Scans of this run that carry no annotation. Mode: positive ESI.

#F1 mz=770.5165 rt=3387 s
[334.1285,20]
[552.3141,100]
[553.3107,18]
[629.5490,16]

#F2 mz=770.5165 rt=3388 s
[334.1396,18]
[552.3696,100]
[553.3481,18]
[629.5521,15]

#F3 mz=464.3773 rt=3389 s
[125.8674,14]
[188.2308,6]
[194.1974,9]
[226.2081,22]
[269.7718,10]
[296.1903,9]
[310.3091,8]
[311.2956,10]
[312.7735,8]
[332.3118,13]
[347.6895,11]
[364.4187,21]
[380.4277,14]
[392.3759,19]
[393.0558,6]
[394.4096,17]
[404.3320,18]
[408.2424,66]
[415.4467,6]
[417.4691,31]
[418.4055,30]
[419.4798,68]
[434.8377,11]
[436.5241,52]
[444.8746,7]
[447.4544,100]
[448.0548,7]
[450.8775,8]

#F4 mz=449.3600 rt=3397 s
[83.1064,4]
[85.1171,42]
[99.1110,35]
[141.1243,100]
[142.1348,78]
[143.1280,22]
[149.0987,7]
[289.1429,40]
[290.1648,87]
[291.1874,83]
[307.3145,7]
[308.2592,31]
[309.2010,37]

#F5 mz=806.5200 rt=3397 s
[152.0080,6]
[184.0750,13]
[219.1762,5]
[241.1586,4]
[370.1771,21]
[588.3463,16]
[806.5146,100]

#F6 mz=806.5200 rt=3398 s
[184.0791,4]
[241.1139,8]
[370.1731,50]
[588.3866,100]
[589.3579,12]

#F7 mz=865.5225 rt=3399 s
[147.1181,7]
[175.0169,4]
[181.0275,35]
[227.0490,4]
[257.0603,5]
[283.1119,12]
[313.1224,58]
[369.1857,36]
[391.2276,38]
[487.1326,16]
[523.3227,8]
[543.1956,100]
[579.3862,69]
[599.2587,64]
[655.3216,12]

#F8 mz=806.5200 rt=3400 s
[241.0826,8]
[370.1310,49]
[588.3458,100]
[589.3353,11]

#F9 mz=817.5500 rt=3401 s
[184.0855,13]
[217.1874,8]
[219.1198,100]
[220.2720,30]
[407.3721,11]
[470.3927,17]
[526.3467,20]
[561.5083,14]
[576.2142,30]
[609.3375,9]
[610.3406,14]
[611.2701,32]
[623.3542,8]
[631.4182,12]
[632.4547,69]
[676.7141,18]
[688.3687,66]
[743.8049,20]
[744.6272,72]
[761.5848,16]
[762.4221,9]
[772.5780,7]
[774.8942,11]
[782.6794,32]
[798.7396,16]
[799.6510,51]
[800.5507,29]
[808.5078,8]

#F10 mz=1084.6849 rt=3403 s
[255.2386,12]
[356.1487,23]
[425.4787,14]
[452.7604,16]
[458.1248,22]
[460.0425,22]
[469.1173,22]
[525.5424,30]
[591.7592,12]
[603.9698,29]
[627.5123,14]
[636.3910,30]
[668.2883,29]
[678.6471,30]
[768.5420,19]
[832.0269,25]
[855.7297,16]
[899.4155,12]
[913.8953,25]
[1011.7692,67]
[1015.7368,28]
[1024.1924,15]
[1028.8101,16]
[1033.1001,52]
[1040.6801,14]
[1049.7935,28]
[1066.7894,16]
[1067.7189,100]

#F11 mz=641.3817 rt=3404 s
[194.9673,100]
[311.3220,6]
[340.0612,9]
[417.1464,4]
[435.1351,5]
[529.3671,4]
[585.4742,7]
[609.5370,5]
[623.5074,38]
[624.4744,31]

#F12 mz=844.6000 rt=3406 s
[163.1126,10]
[184.0745,17]
[191.1461,6]
[219.1761,100]
[223.1344,16]
[352.1533,13]
[380.1844,10]
[408.2158,26]
[458.1959,11]
[514.2585,26]
[570.3224,33]
[620.3028,18]
[626.3911,5]
[676.3646,28]
[732.4274,28]
[788.4896,14]

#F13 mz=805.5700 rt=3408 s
[152.0080,25]
[219.1761,19]
[241.1585,16]
[370.1771,100]
[588.3461,75]

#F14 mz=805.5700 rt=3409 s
[219.1198,8]
[220.1483,10]
[221.1110,7]
[241.0847,8]
[370.1377,54]
[588.3607,100]
[788.4729,7]

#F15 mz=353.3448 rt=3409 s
[95.0864,21]
[97.1021,14]
[103.0763,5]
[109.1022,17]
[111.1179,10]
[123.1179,11]
[137.1337,5]
[281.2863,13]
[299.2970,100]
[353.3407,82]

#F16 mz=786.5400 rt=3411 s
[184.0480,100]
[184.8657,5]
[283.3069,5]
[311.3079,10]
[566.4219,6]
[645.5265,19]
[691.1431,4]
[726.5168,4]
[730.5222,13]
[743.2896,6]
[750.8679,5]
[751.7052,4]
[768.6713,15]
[769.7831,10]

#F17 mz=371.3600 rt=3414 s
[111.0793,6]
[129.0218,31]
[147.0678,23]
[195.0526,25]
[241.1403,31]
[259.1572,100]
[268.9709,7]
[295.0041,15]
[299.2767,16]
[311.0831,11]
[315.1336,6]
[329.0239,100]
[330.0600,10]
[353.2480,48]
[354.1954,6]
[355.1089,42]

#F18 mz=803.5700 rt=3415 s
[219.1760,100]
[220.1793,86]
[221.1813,13]
[227.8455,4]
[232.2848,5]
[246.7509,4]
[254.2703,4]
[257.8188,5]
[357.2763,5]
[397.0728,5]
[413.7379,5]
[448.0441,5]
[515.2704,5]
[604.7986,4]
[616.3225,8]

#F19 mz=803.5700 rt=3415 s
[203.1425,6]
[204.1057,4]
[219.1947,100]
[220.1708,80]
[221.1656,20]
[729.6279,5]
[730.5129,13]
[785.4363,7]
[786.5258,62]

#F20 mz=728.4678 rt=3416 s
[184.0583,22]
[282.1270,7]
[339.2955,9]
[364.3978,16]
[390.3335,46]
[427.4221,9]
[437.4734,7]
[484.9170,6]
[509.4453,13]
[553.5729,7]
[565.5574,23]
[585.6932,7]
[587.5741,45]
[595.3018,10]
[612.8257,10]
[651.7794,18]
[666.6025,10]
[667.6216,10]
[669.6747,7]
[671.8070,17]
[672.5817,11]
[673.7546,15]
[685.2864,10]
[692.7163,12]
[693.7041,43]
[711.0701,50]
[711.6987,100]
[712.5955,7]

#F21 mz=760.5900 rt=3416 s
[184.0752,100]
[314.3083,15]

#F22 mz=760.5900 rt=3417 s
[183.9887,100]
[314.2748,19]
[508.0549,4]

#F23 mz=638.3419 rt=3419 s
[120.8487,4]
[121.1596,4]
[147.1180,12]
[154.9837,4]
[239.0511,5]
[283.2630,7]
[309.7827,5]
[337.0270,33]
[338.0295,15]
[372.4509,4]
[393.0902,33]
[394.0943,37]
[444.7010,4]
[469.1160,5]
[470.1268,8]
[525.1858,19]
[526.1886,66]
[568.1604,4]
[581.2517,11]
[581.4835,4]
[582.2509,100]
[604.6647,5]

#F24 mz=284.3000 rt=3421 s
[110.1068,5]
[111.1125,5]
[127.1506,6]
[144.1249,5]
[149.1511,6]
[158.1982,27]
[186.1840,9]
[212.2340,6]
[213.2569,4]
[214.2580,6]
[224.2200,6]
[226.2523,5]
[227.2890,4]
[239.0869,4]
[248.2132,10]
[249.2850,53]
[256.2844,34]
[266.2461,45]
[267.2782,100]

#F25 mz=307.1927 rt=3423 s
[85.0999,20]
[99.0877,8]
[141.0299,17]
[148.9189,100]
[166.9656,32]
[277.1051,4]
[289.1512,24]

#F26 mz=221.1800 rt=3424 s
[137.1461,14]
[151.1079,7]
[161.1546,5]
[203.1952,7]
[204.2216,100]
[205.1958,22]

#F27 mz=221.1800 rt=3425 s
[139.1301,7]
[143.1888,9]
[175.2059,9]
[203.2591,24]
[204.1631,100]
[205.2469,28]

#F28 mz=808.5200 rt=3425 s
[152.0081,10]
[184.0751,3]
[219.1763,5]
[220.1799,3]
[241.1587,5]
[242.1619,3]
[370.1774,21]
[371.1806,17]
[372.1825,4]
[588.3469,6]
[589.3495,17]
[590.3530,8]
[808.5219,100]

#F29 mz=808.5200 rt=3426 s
[241.1251,7]
[370.1711,45]
[371.1781,34]
[372.1887,5]
[588.4409,41]
[589.3932,100]
[590.3831,27]

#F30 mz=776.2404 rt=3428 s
[223.0997,6]
[280.9966,23]
[297.1556,10]
[341.1073,7]
[355.0380,31]
[371.0596,31]
[387.3647,32]
[389.2571,5]
[390.2751,77]
[391.3005,5]
[392.4116,4]
[429.0642,36]
[445.1396,38]
[503.1118,65]
[519.2316,10]
[635.6508,8]
[739.8225,10]
[741.1047,100]
[757.6498,6]
[758.5696,21]

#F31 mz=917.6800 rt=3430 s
[215.2475,14]
[292.3325,17]
[309.3388,19]
[312.1932,21]
[355.3344,33]
[379.3371,9]
[469.3623,35]
[470.3986,79]
[471.4420,56]
[576.6069,10]
[595.4803,12]
[599.9642,8]
[603.6591,13]
[605.0765,13]
[606.2109,13]
[633.5355,14]
[634.8694,12]
[701.4321,11]
[711.5298,16]
[725.7869,11]
[741.9375,21]
[773.8442,8]
[815.7629,7]
[859.4546,13]
[879.4923,13]
[899.8149,44]
[900.6923,100]
[917.6694,95]

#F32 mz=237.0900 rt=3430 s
[116.9690,100]
[134.9797,14]
[152.9904,4]
[195.0378,87]

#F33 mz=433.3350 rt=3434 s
[98.9852,42]
[149.0247,100]
[208.9553,4]
[210.9509,7]
[245.0004,7]
[377.0952,8]

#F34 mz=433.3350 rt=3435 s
[99.1376,17]
[127.0393,70]
[141.0668,66]
[149.0124,33]
[275.0419,98]
[289.1060,100]
[293.1460,26]
[307.1724,32]
[320.9501,16]
[322.8180,6]
[377.1422,23]
[397.3885,4]
[415.4046,24]
[416.3706,5]

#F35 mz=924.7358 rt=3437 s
[326.2396,29]
[349.2750,31]
[441.3598,28]
[460.5497,64]
[461.4241,32]
[470.3455,59]
[480.2507,49]
[488.3221,74]
[494.4088,92]
[532.6121,22]
[607.5315,46]
[650.5040,28]
[690.9241,65]
[706.5908,100]
[728.5553,53]
[784.8777,23]
[810.7990,58]
[830.2687,42]
[838.6493,22]
[839.5312,27]
[864.8586,61]
[867.6945,25]
[868.6858,58]
[877.2097,51]
[880.5129,35]
[907.0615,41]
[907.7521,55]
[918.9513,41]

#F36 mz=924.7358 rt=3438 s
[281.2053,20]
[290.0506,26]
[300.2006,20]
[303.0713,18]
[312.2700,24]
[384.2166,27]
[458.3460,21]
[487.2852,25]
[488.1593,78]
[509.5038,31]
[514.0035,56]
[637.4858,26]
[650.7000,57]
[652.6123,65]
[681.6144,34]
[706.4625,100]
[707.6580,64]
[709.4358,53]
[718.5214,32]
[769.6008,58]
[830.1609,20]
[831.7755,17]
[836.7677,18]
[842.3717,58]
[864.3253,49]
[868.4995,24]
[869.2500,19]
[907.6588,45]

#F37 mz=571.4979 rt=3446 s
[272.9568,8]
[403.1083,16]
[458.1754,6]
[459.1708,100]
[515.2355,17]

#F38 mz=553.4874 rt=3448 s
[409.3915,10]
[463.4657,12]
[481.4626,100]
[482.0721,5]
[535.4899,40]

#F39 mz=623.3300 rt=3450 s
[117.0110,4]
[147.1180,7]
[148.1215,4]
[189.1655,2]
[190.1693,1]
[239.0506,2]
[244.9990,6]
[246.0025,2]
[295.1130,2]
[296.1145,2]
[321.0313,2]
[322.0343,1]
[361.1000,1]
[377.0956,3]
[378.0982,5]
[379.0987,2]
[417.1612,2]
[433.1577,21]
[434.1606,36]
[435.1631,17]
[623.3215,100]

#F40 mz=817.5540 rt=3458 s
[203.1462,6]
[219.1634,100]
[576.2559,10]
[632.2881,12]
[688.3490,29]
[743.2214,5]
[744.4072,65]

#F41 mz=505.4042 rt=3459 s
[171.1245,8]
[193.7883,7]
[245.2560,6]
[282.2953,7]
[407.2798,7]
[415.8879,10]
[417.9059,7]
[421.3493,10]
[431.4955,6]
[433.3402,18]
[445.5058,9]
[459.4674,5]
[461.4509,12]
[469.5701,21]
[473.4469,5]
[477.5245,10]
[483.1981,10]
[486.5467,13]
[487.4960,100]
[488.3732,97]
[489.2891,12]

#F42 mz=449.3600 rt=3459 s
[85.0807,28]
[99.0972,18]
[141.0190,71]
[142.1086,56]
[143.1213,14]
[149.0368,9]
[149.9911,8]
[289.2218,39]
[290.1744,92]
[291.1356,100]
[307.0812,6]
[308.2343,15]
[309.2116,19]
[431.4874,15]

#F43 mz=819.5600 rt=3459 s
[163.1127,6]
[179.1081,9]
[184.0751,36]
[219.1763,100]
[220.1797,76]
[221.1826,18]

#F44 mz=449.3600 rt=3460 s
[99.0693,23]
[100.1254,11]
[141.1179,79]
[142.1247,62]
[143.1270,10]
[289.1410,39]
[290.1736,90]
[291.1861,100]
[308.2281,21]
[309.2708,24]
[431.4845,19]

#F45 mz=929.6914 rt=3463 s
[209.0311,5]
[259.0665,4]
[287.0261,41]
[339.4092,6]
[370.3775,6]
[469.3649,84]
[483.4972,100]
[551.4236,5]
[589.3374,7]
[594.4628,6]
[642.4971,8]
[666.3854,4]
[670.6541,9]
[675.5424,6]
[685.6398,18]
[738.4961,21]
[784.3717,8]
[819.1115,5]
[829.5793,20]
[845.1940,10]
[869.6216,15]
[901.2047,6]
[911.8538,24]
[912.7498,17]

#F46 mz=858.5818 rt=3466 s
[97.9827,5]
[109.8479,7]
[184.0749,79]
[195.0368,17]
[211.1223,5]
[266.0364,6]
[283.2646,8]
[311.2957,28]
[322.8026,5]
[389.2373,5]
[487.6530,5]
[554.0409,5]
[566.8701,5]
[576.0295,100]
[620.0191,20]
[687.2511,5]

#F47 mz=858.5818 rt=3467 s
[194.9873,10]
[576.0778,17]
[603.7012,11]
[620.0575,100]
[621.0951,14]
[634.0182,15]
[640.5210,16]
[648.2906,8]
[652.5115,9]
[673.7131,14]
[675.9159,8]
[690.2567,10]
[732.3141,30]
[744.6655,11]
[746.3324,21]
[747.3303,12]
[760.2119,42]
[774.2158,22]
[775.3864,16]
[788.4380,10]
[795.8213,9]
[799.5048,25]
[801.9189,19]
[802.7205,24]
[803.6161,9]
[823.6525,16]
[840.6488,72]
[841.7670,27]

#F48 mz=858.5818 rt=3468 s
[219.1039,8]
[311.3038,24]
[603.7376,12]
[620.0667,100]
[621.0406,28]
[639.5096,14]
[640.4969,8]
[673.6698,12]
[690.1824,25]
[705.2115,11]
[709.3839,9]
[718.1995,21]
[730.7031,9]
[732.3407,11]
[746.2908,23]
[760.3108,33]
[761.2770,9]
[774.2999,19]
[788.1724,17]
[797.0767,8]
[798.7115,19]
[799.6548,20]
[801.9274,19]
[802.7039,34]
[823.6382,31]
[830.7595,9]
[840.2976,23]
[841.5481,30]

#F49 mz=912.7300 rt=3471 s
[219.0735,19]
[297.2307,9]
[312.1759,18]
[464.9592,11]
[467.2240,17]
[471.2937,8]
[560.2979,17]
[569.4752,22]
[605.2443,17]
[630.8083,17]
[639.3343,16]
[650.8126,22]
[670.4509,24]
[698.3234,18]
[706.3553,56]
[707.2174,10]
[721.5297,100]
[731.8979,24]
[746.7240,14]
[769.0662,19]
[856.4462,59]
[876.6864,23]
[894.6970,57]
[904.1030,51]

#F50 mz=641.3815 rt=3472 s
[194.9873,100]
[225.1630,11]
[227.1960,19]
[228.1026,5]
[267.2795,23]
[283.2955,13]
[289.2202,5]
[311.2991,9]
[339.9897,23]
[359.3560,6]
[402.2723,6]
[410.4022,6]
[435.3065,10]
[438.0656,9]
[480.2696,14]
[508.5411,11]
[517.4744,6]
[522.5999,5]
[536.4786,11]
[564.5639,26]
[578.3671,5]
[583.5426,10]
[585.1440,41]
[596.5812,6]
[605.7582,17]
[622.4340,11]
[623.6091,81]
[624.4125,76]

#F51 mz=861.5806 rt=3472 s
[184.0748,15]
[219.1766,4]
[314.3080,58]
[315.3113,100]
[316.3155,8]

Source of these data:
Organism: Mus musculus
MS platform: LTQ Orbitrap Velos
Preparation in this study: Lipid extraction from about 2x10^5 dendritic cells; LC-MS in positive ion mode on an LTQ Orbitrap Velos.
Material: dendritic cells
Treatment: mock inoculum
Method: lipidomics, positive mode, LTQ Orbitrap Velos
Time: 24 h
Study: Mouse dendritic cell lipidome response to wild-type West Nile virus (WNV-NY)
